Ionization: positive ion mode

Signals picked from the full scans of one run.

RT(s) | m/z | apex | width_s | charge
7 | 186.956 | 2.5e1 | 13 | -
7 | 112.964 | 1.7e1 | 7 | -
7 | 114.976 | 1.5e1 | 7 | -
8 | 117.941 | 2.2e1 | 9 | -
8 | 158.005 | 1.6e1 | 6 | -
8 | 102.016 | 1.9e1 | 4 | -
10 | 143.963 | 1.8e1 | 4 | -
11 | 145.930 | 2.2e1 | 5 | -
16 | 143.963 | 2.2e1 | 10 | -
18 | 157.999 | 2.0e1 | 7 | -
18 | 107.950 | 1.4e1 | 3 | -
23 | 145.933 | 2.3e1 | 3 | -
28 | 186.959 | 2.2e1 | 4 | -
28 | 158.963 | 7.0e1 | 7 | -
29 | 158.003 | 2.2e1 | 6 | -
35 | 143.959 | 2.6e1 | 8 | -
36 | 130.968 | 3.5e1 | 7 | -
36 | 157.999 | 2.0e1 | 6 | -
36 | 142.962 | 1.6e1 | 6 | -
37 | 117.940 | 2.5e1 | 6 | -
37 | 145.932 | 2.5e1 | 6 | -
37 | 143.964 | 2.2e1 | 5 | -
38 | 158.004 | 1.7e1 | 5 | -
41 | 146.168 | 3.1e1 | 5 | -
42 | 610.843 | 7.1e1 | 3 | -
42 | 612.838 | 6.8e1 | 3 | -
42 | 412.896 | 6.7e1 | 3 | -
42 | 296.926 | 6.7e1 | 4 | -
42 | 452.871 | 6.2e1 | 3 | -
42 | 496.870 | 4.5e1 | 3 | -
42 | 682.758 | 3.7e1 | 4 | -
42 | 105.008 | 3.6e1 | 4 | -
42 | 470.885 | 2.6e1 | 4 | -
42 | 116.993 | 2.4e1 | 4 | -
42 | 110.265 | 1.8e1 | 3 | -
42 | 985.695 | 1.6e1 | 3 | -
43 | 526.864 | 8.2e1 | 3 | -
43 | 269.936 | 7.7e1 | 3 | -
43 | 557.820 | 6.2e1 | 4 | -
43 | 787.732 | 3.9e1 | 4 | 1
43 | 130.019 | 3.3e1 | 4 | -
43 | 512.770 | 3.2e1 | 3 | -
43 | 899.717 | 3.2e1 | 3 | -
43 | 569.802 | 3.2e1 | 4 | -
43 | 637.763 | 1.9e1 | 4 | -
43 | 310.876 | 1.4e1 | 3 | -
43 | 215.908 | 7.7e1 | 4 | -
43 | 674.764 | 6.6e1 | 3 | -
43 | 481.812 | 5.3e1 | 4 | -
43 | 263.924 | 5.0e1 | 4 | -
43 | 497.875 | 4.8e1 | 4 | -
43 | 330.834 | 4.5e1 | 4 | -
43 | 265.918 | 4.3e1 | 3 | -
43 | 443.841 | 3.9e1 | 3 | -
43 | 698.800 | 2.7e1 | 3 | -
43 | 110.547 | 1.9e1 | 3 | -
43 | 709.726 | 1.6e1 | 3 | -
44 | 244.863 | 7.2e1 | 3 | -
44 | 327.876 | 6.2e1 | 3 | -
44 | 411.895 | 5.9e1 | 3 | -
44 | 100.029 | 5.4e1 | 5 | -
44 | 243.001 | 3.5e1 | 4 | -
44 | 485.813 | 1.6e1 | 3 | -
44 | 123.045 | 3.4e1 | 4 | -
44 | 151.954 | 2.2e1 | 4 | -
47 | 444.762 | 8.0e1 | 3 | -
47 | 276.862 | 7.4e1 | 2 | -
51 | 133.065 | 3.3e1 | 3 | -
51 | 322.954 | 4.2e1 | 3 | -
52 | 177.060 | 4.6e1 | 3 | -
52 | 203.049 | 3.7e1 | 4 | -
52 | 298.978 | 3.4e1 | 4 | -
52 | 222.979 | 4.6e1 | 4 | -
52 | 176.889 | 3.2e1 | 4 | -
53 | 221.016 | 2.0e1 | 3 | -
53 | 249.029 | 6.1e1 | 4 | -
53 | 159.053 | 3.4e1 | 2 | -
55 | 117.073 | 6.4e1 | 2 | -
55 | 204.080 | 4.3e1 | 3 | -
55 | 525.632 | 2.5e1 | 3 | -
56 | 666.122 | 8.4e1 | 2 | -
56 | 361.116 | 8.2e1 | 3 | -
56 | 1032.205 | 7.6e1 | 3 | -
56 | 112.053 | 6.1e1 | 2 | -
56 | 618.194 | 5.7e1 | 2 | -
56 | 152.057 | 5.0e1 | 3 | -
56 | 1189.312 | 4.7e1 | 3 | -
56 | 696.662 | 4.5e1 | 2 | -
56 | 115.042 | 4.1e1 | 3 | -
56 | 175.111 | 3.9e1 | 4 | -
56 | 350.051 | 3.8e1 | 2 | -
56 | 867.706 | 3.7e1 | 2 | -
56 | 475.147 | 2.3e1 | 5 | -
56 | 136.065 | 7.7e1 | 2 | -
56 | 673.114 | 7.5e1 | 4 | -
56 | 337.068 | 6.0e1 | 4 | -
56 | 322.074 | 5.7e1 | 3 | -
56 | 504.170 | 5.1e1 | 3 | -
56 | 645.110 | 4.8e1 | 3 | -
56 | 541.098 | 4.7e1 | 3 | -
56 | 576.056 | 3.7e1 | 3 | -
56 | 558.040 | 3.6e1 | 3 | -
56 | 157.011 | 3.1e1 | 3 | -
57 | 264.012 | 6.9e1 | 4 | -
57 | 354.085 | 3.9e1 | 3 | -
57 | 614.105 | 3.8e1 | 3 | -
57 | 133.062 | 3.1e1 | 6 | -
57 | 396.011 | 5.8e1 | 3 | -
57 | 776.051 | 4.2e1 | 5 | -
57 | 451.017 | 4.2e1 | 3 | -
57 | 1202.123 | 4.0e1 | 2 | -
57 | 385.997 | 3.2e1 | 5 | -
58 | 805.112 | 5.1e1 | 4 | -
58 | 493.980 | 1.7e1 | 4 | -
59 | 585.063 | 7.2e1 | 2 | -
59 | 169.013 | 6.5e1 | 2 | -
59 | 1239.024 | 4.4e1 | 3 | -
59 | 175.117 | 3.6e1 | 3 | -
59 | 679.003 | 1.9e1 | 6 | -
59 | 143.036 | 2.5e1 | 4 | -
60 | 275.983 | 3.2e1 | 9 | -
60 | 517.968 | 3.0e1 | 7 | -
60 | 222.932 | 3.0e1 | 3 | -
60 | 652.882 | 2.2e1 | 3 | -
60 | 113.025 | 1.7e1 | 4 | -
61 | 723.143 | 4.8e1 | 5 | -
61 | 499.077 | 3.7e1 | 6 | -
61 | 456.985 | 2.1e1 | 4 | -
61 | 899.002 | 2.0e1 | 3 | -
61 | 219.017 | 1.8e1 | 5 | -
61 | 592.978 | 1.5e1 | 3 | -
62 | 837.050 | 3.2e1 | 4 | -
62 | 476.136 | 3.2e1 | 5 | -
62 | 105.113 | 2.2e1 | 5 | -
63 | 490.144 | 5.3e1 | 4 | -
63 | 553.013 | 2.2e1 | 3 | -
63 | 432.998 | 1.9e1 | 5 | -
64 | 275.977 | 3.0e1 | 6 | -
64 | 141.961 | 1.7e1 | 5 | -
65 | 276.102 | 1.8e1 | 4 | -
66 | 247.037 | 5.6e1 | 13 | -
66 | 494.974 | 3.8e1 | 4 | -
66 | 174.893 | 2.1e1 | 4 | -
66 | 276.112 | 2.0e1 | 3 | -
66 | 203.045 | 1.5e1 | 9 | -
67 | 348.064 | 2.2e1 | 6 | -
67 | 230.985 | 3.6e1 | 6 | -
67 | 129.023 | 1.5e1 | 2 | -
68 | 123.046 | 3.2e1 | 8 | -
68 | 210.937 | 1.5e1 | 5 | -
68 | 165.055 | 3.8e1 | 16 | -
68 | 322.944 | 1.8e1 | 4 | -
68 | 321.952 | 1.6e1 | 5 | -
69 | 189.034 | 2.7e1 | 8 | -
69 | 292.994 | 1.8e1 | 5 | -
70 | 362.989 | 2.4e1 | 6 | -
70 | 165.049 | 2.3e1 | 4 | -
70 | 102.058 | 1.5e1 | 7 | -
71 | 134.049 | 2.2e1 | 5 | -
71 | 116.071 | 1.7e1 | 7 | -
71 | 157.014 | 3.3e1 | 11 | -
71 | 113.969 | 1.7e1 | 7 | -
71 | 393.956 | 1.6e1 | 6 | -
72 | 543.093 | 6.1e1 | 4 | -
72 | 275.986 | 3.6e1 | 8 | -
72 | 215.007 | 2.3e1 | 5 | -
73 | 396.014 | 3.4e1 | 10 | -
73 | 123.045 | 3.1e1 | 4 | -
73 | 150.061 | 2.7e1 | 4 | -
74 | 147.075 | 4.0e1 | 8 | -
74 | 141.961 | 2.3e1 | 7 | -
74 | 362.979 | 4.5e1 | 7 | -
74 | 305.114 | 1.8e1 | 4 | -
75 | 365.086 | 4.8e1 | 6 | -
76 | 275.979 | 2.8e1 | 4 | -
76 | 264.008 | 1.8e1 | 3 | -
76 | 113.968 | 1.5e1 | 5 | -
77 | 127.043 | 2.8e1 | 5 | -
77 | 128.957 | 1.8e1 | 7 | -
78 | 158.954 | 1.6e1 | 5 | -
78 | 514.089 | 5.8e1 | 3 | -
78 | 134.050 | 1.5e1 | 4 | -
79 | 543.094 | 3.0e1 | 3 | -
79 | 460.169 | 6.5e1 | 4 | -
79 | 152.056 | 5.9e1 | 5 | -
80 | 136.063 | 7.5e1 | 4 | -
80 | 356.140 | 6.2e1 | 3 | -
80 | 386.004 | 4.5e1 | 4 | -
80 | 115.044 | 3.5e1 | 6 | -
80 | 112.051 | 3.5e1 | 3 | -
80 | 189.036 | 2.9e1 | 9 | -
80 | 101.026 | 2.4e1 | 7 | -
80 | 261.042 | 2.6e1 | 6 | -
80 | 246.138 | 2.5e1 | 2 | -
81 | 165.051 | 6.0e1 | 4 | -
81 | 230.984 | 3.3e1 | 8 | -
82 | 157.011 | 4.1e1 | 13 | -
82 | 130.972 | 1.6e1 | 7 | -
83 | 396.021 | 1.5e1 | 3 | -
83 | 141.957 | 2.6e1 | 5 | -
